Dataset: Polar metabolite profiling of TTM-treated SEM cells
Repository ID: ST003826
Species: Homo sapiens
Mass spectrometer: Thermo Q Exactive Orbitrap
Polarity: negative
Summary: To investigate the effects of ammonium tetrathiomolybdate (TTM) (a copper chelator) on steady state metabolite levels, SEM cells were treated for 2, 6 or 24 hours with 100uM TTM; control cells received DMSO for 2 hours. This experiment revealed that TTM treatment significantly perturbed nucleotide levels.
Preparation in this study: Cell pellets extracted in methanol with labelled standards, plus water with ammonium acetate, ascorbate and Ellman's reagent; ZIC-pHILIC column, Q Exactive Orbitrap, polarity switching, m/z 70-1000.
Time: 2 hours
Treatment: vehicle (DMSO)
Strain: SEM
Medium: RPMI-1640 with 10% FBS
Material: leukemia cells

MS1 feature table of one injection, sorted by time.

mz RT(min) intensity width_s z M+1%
382.088 8.56 5.5e5 10 - -
161.045 8.56 4.3e5 7 - -
394.079 8.56 4.3e5 9 - -
201.802 8.58 3.2e6 8 - -
276.987 8.58 3.1e6 6 - -
169.991 8.58 3.1e6 6 - -
260.992 8.58 2.0e6 5 - -
132.868 8.58 2.0e6 22 - -
155.000 8.58 2.0e6 5 - -
276.040 8.58 2.0e6 7 - -
152.988 8.58 1.9e6 5 - -
155.992 8.58 1.6e6 5 - -
350.975 8.58 1.5e6 8 - -
134.865 8.58 1.3e6 9 - -
407.063 8.58 1.3e6 20 - -
188.056 8.58 8.7e5 17 - -
168.984 8.58 8.2e5 15 - -
136.863 8.58 5.7e5 14 - -
181.991 8.58 4.8e5 12 - -
176.056 8.58 4.0e5 9 - -
242.030 8.58 3.4e5 13 - -
81.046 8.58 3.4e5 12 - -
318.095 8.60 7.7e5 16 - -
123.061 8.60 7.4e5 8 - -
100.040 8.60 6.5e5 80 - -
292.072 8.60 3.7e5 6 - -
231.062 8.61 3.3e6 13 - -
301.077 8.61 1.9e6 17 - -
164.982 8.61 1.0e6 10 - -
143.107 8.61 8.6e5 180 - -
275.088 8.61 5.0e5 15 - -
157.014 8.61 4.4e5 9 - -
175.024 8.61 3.8e5 9 - -
173.045 8.61 3.7e5 12 - -
273.061 8.61 3.3e5 15 - -
364.056 8.63 3.7e6 14 - -
223.045 8.63 3.1e6 31 - -
325.023 8.63 1.7e6 8 - -
439.148 8.63 1.6e6 12 - -
280.028 8.63 1.5e6 21 - -
422.143 8.63 1.4e6 12 - -
234.061 8.63 1.2e6 16 - -
249.025 8.63 1.0e6 22 - -
222.999 8.63 6.6e5 22 - -
376.127 8.63 6.5e5 10 - -
368.088 8.63 5.7e5 13 - -
172.025 8.63 5.4e5 21 - -
101.061 8.63 4.4e5 16 - -
242.079 8.63 4.2e5 8 - -
73.029 8.63 3.8e5 29 - -
367.099 8.63 3.7e5 9 - -
165.051 8.65 2.4e6 12 - -
369.084 8.65 2.3e6 30 - -
99.009 8.65 1.8e6 26 - -
253.056 8.65 1.4e6 29 - -
171.006 8.65 1.2e6 12 - -
191.036 8.65 8.4e5 29 - -
369.044 8.65 7.6e5 16 - -
426.954 8.65 4.0e5 17 - -
143.071 8.65 3.8e5 46 - -
367.068 8.67 2.8e6 29 1 20
366.072 8.67 1.2e6 15 - -
246.061 8.67 9.4e5 33 - -
293.068 8.67 7.3e5 18 - -
330.075 8.67 6.1e5 13 - -
171.102 8.67 4.5e5 80 - -
273.072 8.67 4.3e5 6 - -
148.033 8.67 4.1e5 16 - -
114.056 8.67 4.0e5 108 - -
357.067 8.69 3.1e6 14 - -
185.009 8.69 1.5e6 18 - -
431.103 8.69 1.4e6 15 - -
421.010 8.69 7.9e5 14 - -
123.009 8.69 7.3e5 22 - -
393.000 8.69 4.4e5 21 - -
255.992 8.69 3.4e5 18 - -
109.029 8.69 2.9e5 18 - -
187.022 8.71 1.8e6 16 - -
152.035 8.71 1.2e6 23 - -
220.082 8.71 1.1e6 21 - -
391.088 8.71 9.3e5 8 - -
108.045 8.71 8.8e5 15 - -
366.970 8.71 7.5e5 98 - -
84.770 8.71 7.1e5 13 - -
353.053 8.71 7.0e5 24 - -
279.060 8.71 6.3e5 8 - -
195.030 8.71 4.8e5 33 - -
367.058 8.71 4.8e5 16 - -
359.083 8.71 4.4e5 14 - -
86.025 8.71 2.6e5 25 - -
451.021 8.73 1.9e6 13 - -
309.915 8.73 1.4e6 14 - -
252.033 8.73 9.4e5 17 - -
397.079 8.73 8.1e5 37 - -
403.109 8.73 6.8e5 21 - -
421.062 8.73 6.4e5 24 - -
327.028 8.73 5.3e5 21 - -
163.061 8.73 5.1e5 15 - -
185.045 8.73 4.5e5 17 - -
123.061 8.73 3.5e5 8 - -
344.035 8.73 2.9e5 10 - -
519.100 8.75 4.9e5 9 - -
165.061 8.75 4.6e5 13 - -
337.076 8.77 4.8e5 20 - -
401.093 8.77 4.5e5 5 - -
203.019 8.77 3.0e5 6 - -
411.094 8.79 2.2e6 30 - -
88.040 8.79 1.8e6 14 - -
168.012 8.79 1.2e6 17 - -
373.098 8.79 6.7e5 25 - -
322.086 8.79 5.6e5 20 - -
92.047 8.79 3.0e5 9 - -
294.082 8.79 2.9e5 5 - -
497.094 8.81 2.8e5 7 - -
242.066 8.81 2.6e5 12 - -
221.030 8.83 1.6e6 18 - -
267.071 8.83 1.0e6 23 - -
171.041 8.83 8.2e5 15 - -
237.003 8.83 3.9e5 14 - -
109.040 8.83 3.5e5 37 - -
158.046 8.83 3.2e5 8 - -
179.056 8.83 2.7e5 14 - -
381.084 8.84 3.0e6 45 1 14
269.014 8.84 1.5e6 28 - -
395.063 8.84 8.4e5 21 - -
268.017 8.84 4.6e5 24 - -
427.089 8.84 3.9e5 27 - -
135.945 8.84 3.7e5 21 - -
292.038 8.84 3.5e5 17 - -
157.050 8.84 3.5e5 43 - -
312.071 8.84 3.0e5 6 - -
364.087 8.84 3.0e5 9 - -
114.019 8.84 2.8e5 9 - -
320.098 8.84 2.1e5 8 - -
165.034 8.88 3.2e6 9 - -
333.067 8.88 1.2e6 16 - -
204.051 8.88 2.5e5 9 - -
291.035 8.90 2.4e6 30 - -
346.055 8.90 1.9e6 13 - -
283.264 8.90 5.4e5 115 - -
134.894 8.90 5.0e5 23 - -
381.066 8.90 3.7e5 12 - -
353.089 8.90 3.6e5 17 - -
370.088 8.90 3.6e5 10 - -
196.054 8.90 3.0e5 13 - -
281.057 8.90 2.6e5 7 - -
383.082 8.92 6.6e5 10 - -
251.077 8.92 4.1e5 20 - -
698.080 8.92 2.6e5 6 - -
433.098 8.92 2.6e5 13 - -
206.067 8.94 9.3e5 94 - -
296.040 8.94 6.0e5 20 - -
200.997 8.94 3.3e5 33 - -
339.035 8.94 3.1e5 18 - -
371.030 8.94 2.4e5 8 - -
405.067 8.94 2.3e5 10 - -
662.102 8.96 3.2e6 14 1 24
159.066 8.96 2.7e5 13 - -
466.088 8.98 2.1e6 18 - -
426.954 8.98 3.6e5 38 - -
163.113 8.98 2.8e5 20 - -
183.049 8.98 2.7e5 13 - -
185.028 8.98 2.5e5 9 - -
118.051 9.00 3.0e6 15 - -
540.052 9.00 1.6e6 17 1 27
456.086 9.00 1.5e6 18 - -
342.061 9.00 6.9e5 14 - -
312.036 9.00 6.6e5 13 - -
87.045 9.00 4.5e5 84 - -
103.040 9.00 3.4e5 14 - -
787.117 9.00 3.3e5 12 - -
587.109 9.00 3.1e5 16 - -
390.083 9.00 2.8e5 12 - -
82.030 9.00 2.7e5 6 - -
391.079 9.02 1.5e6 12 1 23
271.003 9.02 9.7e5 14 - -
227.201 9.02 3.1e5 8 - -
249.042 9.04 2.6e6 5 - -
334.046 9.04 2.2e6 8 - -
127.051 9.04 2.2e6 14 - -
259.984 9.04 1.9e6 7 - -
307.988 9.04 1.9e6 5 - -
138.986 9.04 1.5e6 7 - -
260.992 9.04 9.8e5 5 - -
84.009 9.04 7.1e5 111 - -
98.025 9.04 4.2e5 59 - -
364.043 9.04 3.4e5 7 - -
390.072 9.04 2.7e5 9 - -
312.071 9.04 2.7e5 7 - -
121.040 9.04 2.5e5 13 - -
273.092 9.04 2.2e5 9 - -
419.063 9.06 3.0e6 21 1 17
363.093 9.06 1.0e6 25 - -
300.072 9.06 9.4e5 16 - -
283.066 9.06 9.2e5 21 - -
523.110 9.06 6.4e5 14 - -
236.019 9.06 5.5e5 16 - -
388.088 9.06 3.5e5 13 - -
125.006 9.06 3.3e5 17 - -
157.087 9.06 3.0e5 17 - -
